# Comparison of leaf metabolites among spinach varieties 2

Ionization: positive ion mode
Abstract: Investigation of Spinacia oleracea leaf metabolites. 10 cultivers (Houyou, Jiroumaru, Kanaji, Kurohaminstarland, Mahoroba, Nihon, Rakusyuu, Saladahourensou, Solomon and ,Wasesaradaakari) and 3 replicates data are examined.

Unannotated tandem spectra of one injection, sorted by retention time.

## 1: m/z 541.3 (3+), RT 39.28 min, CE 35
DOMINANT [above 30% of base peak]: 736.8. INTERMEDIATE [5-30%]: 491.6	509.9	525.8. MINOR [below 5%]: 498.1	680.5.

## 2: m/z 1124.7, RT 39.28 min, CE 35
DOMINANT [above 30% of base peak]: 1065.7	1066.6. INTERMEDIATE [5-30%]: 994.6	995.7	1105.7	1106.7. MINOR [below 5%]: 863.5	864.5	1037.7	1038.6	1062.8	1067.4	1095.7	1096.7.

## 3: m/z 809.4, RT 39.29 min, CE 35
DOMINANT [above 30% of base peak]: 680.3	735.3	780.5	781.4	791.5. INTERMEDIATE [5-30%]: 336.2	362.1	396.3	414.3	533.6	552.3	569.5	570.3	663.5	664.6	665.5	679.0	681.5	697.3	721.1	747.3	763.4	765.2	774.4	776.5	787.3	790.6	792.5.

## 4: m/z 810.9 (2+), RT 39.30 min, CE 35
DOMINANT [above 30% of base peak]: 680.1	736.6. INTERMEDIATE [5-30%]: 666.5	681.0	722.7	737.5	788.2	793.7	1065.4	1164.5	1165.6	1221.6. MINOR [below 5%]: 308.2	439.3	665.8	671.1	723.6	727.7	788.9	792.9	801.4	802.0	994.4	995.5	1066.6	1166.6	1222.7.

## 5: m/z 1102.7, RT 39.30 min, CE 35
DOMINANT [above 30% of base peak]: 665.3	666.3	1044.4	1084.7. INTERMEDIATE [5-30%]: 339.3	485.4	486.3	504.3	607.2	608.2	647.4	648.4	746.3	892.3	893.4	971.7	1043.7	1083.8. MINOR [below 5%]: 372.3	391.3	487.3	505.4	515.4	632.2	713.3	730.4	875.4	988.7.

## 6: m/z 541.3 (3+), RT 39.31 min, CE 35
DOMINANT [above 30% of base peak]: 736.8. INTERMEDIATE [5-30%]: 491.6	509.8	525.9	680.3	737.5. MINOR [below 5%]: 482.2.

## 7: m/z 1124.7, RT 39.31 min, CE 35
DOMINANT [above 30% of base peak]: 1065.7	1066.7. INTERMEDIATE [5-30%]: 994.6	995.7	1105.7	1106.7. MINOR [below 5%]: 863.5	864.6	898.6	1037.6	1038.7	1095.6	1096.6.

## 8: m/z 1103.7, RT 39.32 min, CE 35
DOMINANT [above 30% of base peak]: 665.3	666.3	667.3	1045.4	1085.8. INTERMEDIATE [5-30%]: 339.2	340.1	485.4	486.3	487.3	488.2	504.3	505.2	608.3	609.4	647.4	648.4	649.5	893.5	894.4	972.4	1075.4	1085.0. MINOR [below 5%]: 599.4	746.6	835.4	892.5	1043.7.

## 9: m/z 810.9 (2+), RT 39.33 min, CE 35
DOMINANT [above 30% of base peak]: 680.1	736.6. INTERMEDIATE [5-30%]: 665.9	681.0	722.6	737.5	788.1	793.7	1065.5	1164.6	1165.5	1221.6. MINOR [below 5%]: 308.3	439.1	666.5	727.7	792.8	801.7	994.4	1066.6	1166.6	1222.6.

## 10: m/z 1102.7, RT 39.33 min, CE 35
DOMINANT [above 30% of base peak]: 665.3	666.4. INTERMEDIATE [5-30%]: 339.2	485.3	486.3	504.2	607.3	647.3	648.4	891.4	892.4	970.5	1043.4	1044.5	1083.6	1084.6. MINOR [below 5%]: 391.4	514.3	536.2	598.3	608.4	745.4	834.4	875.2	893.5	971.6	988.5	989.5.

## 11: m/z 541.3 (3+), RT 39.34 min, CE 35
DOMINANT [above 30% of base peak]: 736.7. INTERMEDIATE [5-30%]: 491.6	498.0	509.9	680.4	737.4. MINOR [below 5%]: 525.5	526.1	583.1.

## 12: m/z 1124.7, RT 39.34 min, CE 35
DOMINANT [above 30% of base peak]: 1065.7	1066.6. INTERMEDIATE [5-30%]: 994.6	995.6	1105.7	1106.7. MINOR [below 5%]: 1038.6	1095.7	1096.7.
